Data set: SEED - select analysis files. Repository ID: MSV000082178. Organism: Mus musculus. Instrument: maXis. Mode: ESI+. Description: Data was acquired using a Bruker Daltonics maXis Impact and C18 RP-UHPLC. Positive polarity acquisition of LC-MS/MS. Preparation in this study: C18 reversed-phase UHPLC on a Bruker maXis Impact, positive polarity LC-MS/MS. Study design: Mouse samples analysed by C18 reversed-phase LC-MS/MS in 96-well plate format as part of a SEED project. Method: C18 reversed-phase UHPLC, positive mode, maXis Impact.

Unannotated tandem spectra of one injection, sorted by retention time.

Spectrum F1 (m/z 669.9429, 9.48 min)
strong (>30%): 87.0450 669.9410
medium (5-30%): 203.1339 417.2523 646.4326 646.9438
weak (<5%): 145.0886 197.1172 261.1692 319.2162 341.1970 359.2109 475.2932 591.3733 647.4407

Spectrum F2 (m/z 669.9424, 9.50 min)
strong (>30%): 669.9418
medium (5-30%): 87.0452 646.4411 646.9408
weak (<5%): 88.0451 145.0908 203.1302 255.1626 261.1777 341.1967 352.8398 417.2490 457.2871 475.2951 591.3734 617.4238 622.0380 647.4269

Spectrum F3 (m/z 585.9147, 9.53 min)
strong (>30%): 157.1249 371.2391 582.3683 582.8782 583.3790
medium (5-30%): 87.0445 99.0811 117.0919 184.8906 215.1665 233.1756

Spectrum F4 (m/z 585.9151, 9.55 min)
strong (>30%): 157.1245 184.8906 252.8803 565.3889 565.9052 582.8860

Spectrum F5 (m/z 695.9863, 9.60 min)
strong (>30%): 87.0455
medium (5-30%): 117.0941 175.1383 203.1333 226.9572 255.1604 475.2946 675.4618 693.4733

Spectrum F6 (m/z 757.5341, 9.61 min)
strong (>30%): 757.5303
medium (5-30%): 117.0943 737.5065
weak (<5%): 755.5288

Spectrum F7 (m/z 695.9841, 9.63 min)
strong (>30%): 87.0457
medium (5-30%): 81.0328 117.0923 145.0897 175.1365 203.1322 226.9552 233.1801 261.1719 341.2004 399.2457 417.2511 675.4568 675.9581 676.4594
weak (<5%): 88.0477 118.0972 216.9227 457.2811 591.3830 649.4162 676.9636 692.4863

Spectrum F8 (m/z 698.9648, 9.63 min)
strong (>30%): 698.9640
medium (5-30%): 87.0454 203.1335 675.4580
weak (<5%): 81.0317 88.0506 108.0879 117.0926 145.0872 184.0777 200.1265 226.9581 261.1746 359.2122 399.2423 417.2572 533.3298 649.4273 675.9645 676.4653 689.4469

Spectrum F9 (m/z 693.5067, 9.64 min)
strong (>30%): 87.0453
medium (5-30%): 88.0506 117.0949 175.1342 200.1249 203.1302 226.9567 233.1773 261.1729 341.1982 417.2524 675.4664 691.4671
weak (<5%): 99.0802 475.2816 533.3240 675.9581 689.4524 690.5281

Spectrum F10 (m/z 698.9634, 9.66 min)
strong (>30%): 698.9638
medium (5-30%): 87.0452 675.4615 675.9618
weak (<5%): 88.0488 99.0808 117.0920 145.0880 158.9673 200.1226 203.1318 226.9544 229.1463 261.1785 319.2204 341.2007 359.2179 399.2393 417.2511 418.2526 429.2838 475.2881 515.3339 533.3378 591.3807 646.4348 649.4139 676.4638

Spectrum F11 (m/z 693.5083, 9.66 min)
strong (>30%): 87.0449
medium (5-30%): 99.0813 117.0947 145.0872 157.1248 175.1347 200.1251 203.1313 216.9221 226.9583 233.1784 261.1762 341.1957 399.2392 475.2899 591.3810 649.4218 675.4565 690.4502 691.4734
weak (<5%): 115.0773 255.1563 417.2583 444.7773 533.3418 631.4085 690.5311

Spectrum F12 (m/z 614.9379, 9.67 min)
strong (>30%): 87.0463 99.0819 157.1252 611.3948 611.8633 611.8978 612.3962
medium (5-30%): 216.9235 362.8289 594.4190

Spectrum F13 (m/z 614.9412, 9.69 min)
strong (>30%): 99.0823 157.1244 216.9244 362.8263 594.4083 594.9141 611.3999 611.9035 612.3989
medium (5-30%): 215.1672

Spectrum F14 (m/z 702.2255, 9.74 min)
strong (>30%): 223.0675 299.0674 355.0779 356.0773 359.0336 698.4651 698.9628 699.4664
medium (5-30%): 87.0468 91.0583 224.0693 225.0452 226.9555 285.0134 286.0133 297.0890 300.0699 301.0675 357.0760 360.0342 371.1046 372.1059 373.0996 429.0938 430.0977 675.9621 699.9749 700.4711

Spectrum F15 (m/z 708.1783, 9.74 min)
strong (>30%): 706.4960 708.1802
medium (5-30%): 223.0709 224.0743 299.0791 355.0740 356.0809 357.0731 358.0784 359.0356 390.8607 704.9656 705.4774 705.9723 706.1595

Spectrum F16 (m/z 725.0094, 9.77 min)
strong (>30%): 87.0455
medium (5-30%): 99.0804 117.0932 145.0885 157.1284 175.1370 186.1329 203.1324 204.1371 226.9566 229.1491 233.1799 261.1756 319.2242 359.2086 417.2534 438.3017 450.2694 473.2808 704.4751 704.9775 705.4858 707.4603 709.8194

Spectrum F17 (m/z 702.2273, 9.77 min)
strong (>30%): 355.0754 698.4621 698.9639 699.4688
medium (5-30%): 73.0477 87.0453 158.9666 167.0595 223.0678 224.0687 225.0509 226.9563 285.0145 297.0897 299.0675 300.0694 356.0755 357.0739 359.0349 360.0393 361.0342 371.1112 372.1075 373.0925 429.0916 430.1027 675.9637 699.9680

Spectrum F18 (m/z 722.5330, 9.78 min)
strong (>30%): 87.0452
medium (5-30%): 117.0922 145.0886 200.1269 203.1339 226.9570 261.1725 341.1972 359.2083 417.2554 475.2988 591.3710 621.4270 707.4655 720.9488

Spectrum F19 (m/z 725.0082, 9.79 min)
strong (>30%): 87.0458
medium (5-30%): 88.0512 117.0934 145.0897 175.1362 200.1251 203.1311 204.1379 233.1793 261.1752 319.2169 341.1990 417.2531 457.2810 533.3361 704.4854 704.9926
weak (<5%): 81.0338 157.1219 186.1278 359.2114 399.2434 475.2946 591.3841 649.4318 724.9995

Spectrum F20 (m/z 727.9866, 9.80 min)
strong (>30%): 727.9885
medium (5-30%): 87.0458 203.1309 417.2563 724.8320 725.1602 725.5015 725.8436
weak (<5%): 117.0950 145.0917 200.1263 204.1358 229.1461 261.1733 320.8679 341.2023 359.2106 399.2413 475.2961 533.3292 591.3817 675.4604 704.4762 704.9860 705.4807 707.4653 725.7419 726.1760

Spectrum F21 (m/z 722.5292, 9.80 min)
strong (>30%): 87.0456
medium (5-30%): 81.0339 88.0504 117.0936 145.0892 175.1358 200.1264 203.1307 233.1796 261.1767 341.2003 349.2646 475.3017 533.3408 704.4825
weak (<5%): 115.0755 146.0906 157.1250 184.0793 313.2066 319.2177 399.2375 417.2534 496.3370 591.3878 631.4209 649.4192 709.4919

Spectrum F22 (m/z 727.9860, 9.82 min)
strong (>30%): 727.9875
medium (5-30%): 87.0453 203.1299 724.8306 725.1674 725.4996 725.8399
weak (<5%): 81.0327 88.0477 117.0940 145.0884 200.1246 204.1382 229.1500 258.1707 261.1742 341.2015 359.2099 399.2491 417.2476 475.2971 533.3411 649.4314 704.4904 704.9882 705.4911 707.4609 726.1854

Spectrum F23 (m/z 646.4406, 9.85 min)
strong (>30%): 646.4391
medium (5-30%): 99.0840 157.1244 623.4330
weak (<5%): 115.0771 353.2423 429.2930

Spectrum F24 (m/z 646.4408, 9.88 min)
strong (>30%): 646.4450
medium (5-30%): 157.1259 623.4346
weak (<5%): 215.1684 295.1940 330.8947 429.2895 623.8970 623.9425

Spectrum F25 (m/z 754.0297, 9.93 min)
strong (>30%): 87.0461 203.1326
medium (5-30%): 88.0505 99.0835 117.0943 145.0873 175.1364 204.1367 216.9291 226.9541 233.1851 261.1783 319.2102 341.1990 417.2557 545.3874 591.3878 733.5150 752.5193 754.0284

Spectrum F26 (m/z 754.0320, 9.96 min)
strong (>30%): 87.0457 203.1314
medium (5-30%): 88.0497 117.0920 145.0885 175.1345 200.1252 229.1438 233.1784 261.1735 319.2176 399.2396 417.2524 733.5029 734.0019
weak (<5%): 81.0316 99.0827 157.1266 216.9240 226.9585 341.1953 533.3353 591.3761 707.4665 734.5283 754.0277

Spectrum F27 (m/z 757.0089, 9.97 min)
strong (>30%): 757.0095
medium (5-30%): 87.0452 203.1326
weak (<5%): 81.0326 88.0501 117.0933 145.0868 200.1250 226.9573 229.1488 233.1842 258.1681 261.1746 319.2181 341.1984 359.2118 399.2450 417.2539 476.2970 533.3475 589.3714 591.3816 649.4227 727.4937 733.5040 734.0074 754.0244 754.5333

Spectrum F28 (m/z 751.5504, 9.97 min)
strong (>30%): 87.0458 203.1324
medium (5-30%): 117.0933 145.0891 175.1362 200.1263 226.9570 229.1479 233.1792 255.1635 261.1736 319.2205 341.2024 417.2536 475.2936 748.5081 749.4985
weak (<5%): 88.0440 99.0831 115.0769 157.1262 204.1359 287.1905 359.2098 591.3866 725.1664 725.4819 733.5057

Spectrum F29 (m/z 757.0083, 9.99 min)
strong (>30%): 757.0097
medium (5-30%): 87.0450 203.1319
weak (<5%): 145.0892 157.1270 200.1247 226.9578 229.1481 261.1742 262.1788 319.2183 341.2001 359.2094 399.2401 417.2539 429.2941 457.2856 475.2928 476.2995 515.3223 591.3754 707.4742 733.5066 734.0067 734.5071 747.5037 754.0339 754.5300

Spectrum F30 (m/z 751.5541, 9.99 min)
strong (>30%): 87.0454 203.1313
medium (5-30%): 81.0333 99.0808 117.0918 145.0868 157.1239 175.1359 200.1238 229.1455 233.1797 261.1731 399.2402 417.2598 475.2852 733.5058 748.5101 749.4988
weak (<5%): 101.0976 204.1417 216.9268 258.1692 359.2123 418.2604 533.3458 649.4410 707.4630 725.8324
